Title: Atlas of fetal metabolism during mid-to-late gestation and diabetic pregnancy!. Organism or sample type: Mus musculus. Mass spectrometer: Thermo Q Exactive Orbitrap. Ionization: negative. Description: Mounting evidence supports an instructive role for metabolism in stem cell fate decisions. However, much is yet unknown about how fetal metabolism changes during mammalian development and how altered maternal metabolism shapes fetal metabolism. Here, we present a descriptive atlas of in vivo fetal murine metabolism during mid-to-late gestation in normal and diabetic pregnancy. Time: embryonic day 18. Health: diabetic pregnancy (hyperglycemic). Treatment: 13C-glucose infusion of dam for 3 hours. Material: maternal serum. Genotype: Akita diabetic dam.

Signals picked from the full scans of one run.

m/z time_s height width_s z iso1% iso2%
384.8405 1013 7.0e4 20 - - -
588.7616 1013 6.9e4 17 - - -
664.6729 1013 6.6e4 30 - - -
362.8327 1013 6.2e4 13 - - -
442.7798 1017 5.7e5 23 - - -
74.9663 1017 5.6e5 43 - - -
480.7355 1017 3.9e5 26 - - -
292.8266 1017 3.7e5 27 - - -
254.8706 1017 3.6e5 27 - - -
360.7959 1017 3.2e5 23 - - -
382.8421 1017 3.2e5 26 - - -
204.9427 1017 3.0e5 36 - - -
138.9572 1017 2.8e5 33 - - -
138.8958 1017 2.6e5 26 - - -
504.7799 1017 2.5e5 26 - - -
140.9439 1017 2.3e5 33 - - -
284.8845 1017 2.0e5 30 - - -
414.7641 1017 1.9e5 23 - - -
422.7959 1017 1.9e5 23 - - -
285.8528 1017 1.9e5 26 - - -
138.9827 1017 1.8e5 29 - - -
220.7999 1017 1.7e5 30 - - -
482.7335 1017 1.6e5 20 - - -
444.7777 1017 1.6e5 23 - - -
182.8640 1017 1.4e5 36 - - -
520.7276 1017 1.4e5 20 - - -
220.8957 1017 1.2e5 26 - - -
182.9214 1017 1.2e5 30 - - -
580.6911 1017 1.1e5 30 - - -
602.6728 1017 1.0e5 20 - - -
566.7157 1017 9.6e4 23 - - -
256.8689 1017 9.1e4 17 - - -
224.8821 1017 9.0e4 27 - - -
240.8946 1017 8.6e4 27 - - -
460.7518 1017 8.4e4 14 - - -
416.7621 1017 7.5e4 20 - - -
172.9244 1020 3.2e5 36 - - -
94.9914 1020 2.9e5 36 - - -
116.9542 1020 2.2e5 17 - - -
338.8139 1020 2.2e5 20 - - -
146.9847 1020 2.1e5 33 - - -
458.7539 1020 2.0e5 23 - - -
220.9222 1020 1.7e5 26 - - -
141.9720 1020 1.6e5 36 - - -
398.8162 1020 1.6e5 27 - - -
300.8582 1020 1.5e5 27 - - -
97.9822 1020 1.4e5 46 - - -
436.7717 1020 1.2e5 23 - - -
106.9922 1020 1.2e5 36 - - -
216.9297 1020 1.2e5 47 - - -
520.7532 1020 1.1e5 20 - - -
72.9517 1020 1.1e5 33 - - -
374.7715 1020 1.0e5 20 - - -
294.8244 1020 9.8e4 27 - - -
116.9637 1020 8.1e4 40 - - -
240.8562 1020 7.1e4 23 - - -
198.9339 1020 6.5e4 24 - - -
522.7254 1020 5.6e4 17 - - -
582.6892 1020 4.7e4 27 - - -
116.9252 1024 2.5e5 40 - - -
177.9299 1024 1.4e5 33 - - -
242.8939 1024 1.3e5 36 - - -
160.9700 1024 1.1e5 40 - - -
262.9028 1024 1.1e5 36 - - -
138.9238 1024 9.8e4 27 - - -
220.9750 1024 9.2e4 20 - - -
125.0027 1024 7.7e4 30 - - -
204.8834 1024 6.9e4 33 - - -
220.8531 1024 6.0e4 20 - - -
174.9226 1024 5.9e4 23 - - -
154.9346 1024 4.6e4 24 - - -
182.9051 1024 4.5e4 24 - - -
116.9483 1024 4.3e4 34 - - -
116.9719 1027 3.6e5 37 - - -
116.9538 1027 1.8e5 24 - - -
182.8978 1027 1.1e5 43 - - -
194.9476 1027 5.6e4 41 - - -
232.9039 1027 4.0e4 31 - - -
184.8931 1030 3.3e4 81 - - -
72.9618 1034 6.6e4 30 - - -
182.9963 1034 4.8e4 31 - - -
116.9767 1034 3.9e4 27 - - -
832.5733 1034 2.5e4 34 - - -
160.9275 1037 5.0e4 34 - - -
116.9669 1040 5.7e4 30 - - -
182.9797 1040 3.3e4 31 - - -
537.7522 1040 2.4e4 31 - - -
182.9902 1044 1.1e5 82 - - -
182.9712 1044 8.0e4 348 - - -
184.9868 1044 3.9e4 88 - - -
631.6941 1044 2.3e4 28 - - -
920.5649 1047 3.9e4 52 - - -
754.6634 1047 2.5e4 35 - - -
184.9511 1051 3.0e4 70 - - -
487.7746 1051 2.2e4 32 - - -
529.7656 1051 2.1e4 28 - - -
732.6535 1051 1.6e4 18 - - -
437.7969 1054 2.0e4 28 - - -
938.5367 1054 1.9e4 21 - - -
672.6804 1054 1.9e4 25 - - -
100.9576 1058 5.9e4 35 - - -
501.7700 1058 3.6e4 36 1 45 -
612.7163 1058 2.1e4 53 - - -
716.6810 1058 2.1e4 54 - - -
623.7066 1058 2.0e4 53 - - -
922.5626 1058 1.7e4 21 - - -
760.6716 1061 2.2e4 53 - - -
616.7516 1061 2.2e4 39 - - -
665.6985 1061 2.1e4 21 - - -
684.6774 1061 2.1e4 32 - - -
734.6541 1061 1.7e4 21 - - -
906.5891 1061 1.5e4 28 - - -
433.8147 1065 4.0e4 57 - - -
162.9559 1065 2.3e4 25 - - -
700.7079 1065 1.9e4 61 - - -
668.7025 1065 1.8e4 36 - - -
582.7328 1065 1.6e4 47 - - -
678.6875 1065 1.5e4 32 - - -
94.9914 1069 5.1e5 49 - - -
100.9737 1069 4.5e4 32 - - -
638.7344 1069 3.4e4 61 - - -
493.7829 1069 3.3e4 54 1 49 -
399.8283 1069 2.8e4 50 1 43 -
474.8049 1069 2.5e4 72 - - -
607.7331 1069 2.3e4 43 - - -
599.7466 1069 1.9e4 50 - - -
784.6528 1069 1.7e4 22 - - -
538.7777 1072 1.1e5 111 - - -
371.8451 1072 7.2e4 50 - - -
766.6799 1072 4.2e4 61 - - -
888.6181 1072 3.7e4 47 - - -
485.7958 1072 3.1e4 58 - - -
872.6448 1072 3.0e4 68 - - -
615.7209 1072 2.4e4 36 - - -
718.6799 1072 1.9e4 36 - - -
596.7422 1072 1.9e4 50 - - -
540.7776 1072 1.8e4 72 - - -
484.7980 1072 1.8e4 40 - - -
421.8233 1072 1.7e4 47 - - -
994.5805 1072 1.6e4 39 - - -
585.7517 1072 1.5e4 32 - - -
424.8273 1076 9.8e4 75 1 27 -
516.7959 1076 8.1e4 115 - - -
578.7708 1076 5.1e4 68 - - -
644.7416 1076 5.1e4 108 - - -
375.8429 1076 2.0e4 54 - - -
367.8459 1076 1.5e4 72 - - -
978.6075 1076 1.5e4 22 - - -
660.7158 1079 6.8e4 47 - - -
363.8581 1079 5.9e4 122 1 18 -
383.8546 1079 3.2e4 115 - - -
293.8975 1079 2.7e4 136 - - -
417.8431 1079 2.5e4 129 - - -
750.7062 1079 2.4e4 108 - - -
477.8092 1079 2.1e4 104 - - -
586.7463 1083 1.5e4 133 - - -
182.9344 1086 9.2e4 29 - - -
391.8414 1086 3.5e4 68 - - -
456.7986 1086 1.6e4 39 - - -
94.9915 1090 5.8e5 21 - - -
182.9971 1090 2.9e4 47 - - -
364.8470 1090 2.7e4 97 - - -
282.9020 1094 6.5e4 165 - - -
182.9455 1094 2.6e4 50 - - -
308.8813 1094 2.5e4 158 - - -
486.7843 1094 1.9e4 68 - - -
449.8082 1094 1.7e4 72 - - -
446.8052 1094 1.6e4 50 - - -
482.7756 1094 1.5e4 79 - - -
470.8113 1097 3.8e4 150 - - -
466.8016 1097 2.4e4 129 - - -
183.0276 1101 1.2e5 196 - - -
460.7957 1101 1.5e4 54 - - -
404.8386 1104 3.0e4 143 - - -
418.8388 1104 2.2e4 133 - - -
448.8113 1104 1.9e4 36 - - -
397.8448 1104 1.9e4 118 - - -
566.7584 1104 1.8e4 72 - - -
564.7657 1104 1.7e4 147 - - -
510.8027 1108 1.9e4 122 - - -
182.9816 1108 1.6e4 21 - - -
116.9270 1112 5.4e4 72 - - -
348.8734 1112 4.8e4 143 - - -
101.9793 1112 2.9e4 175 - - -
184.9892 1112 2.8e4 43 - - -
440.8248 1112 2.4e4 101 - - -
94.9688 1112 1.9e4 57 - - -
407.8389 1112 1.6e4 97 - - -
184.9332 1115 3.4e4 143 - - -
311.8798 1115 2.1e4 154 - - -
492.7875 1115 1.6e4 79 - - -
441.8211 1115 1.5e4 119 - - -
387.8429 1122 1.8e4 104 - - -
346.8524 1126 2.1e4 126 - - -
432.8375 1126 1.7e4 97 - - -
350.8687 1130 3.7e5 147 - - -
498.7947 1130 3.1e4 139 - - -
352.8659 1130 2.8e4 140 - - -
445.8095 1130 2.7e4 133 - - -
386.8452 1130 2.2e4 143 - - -
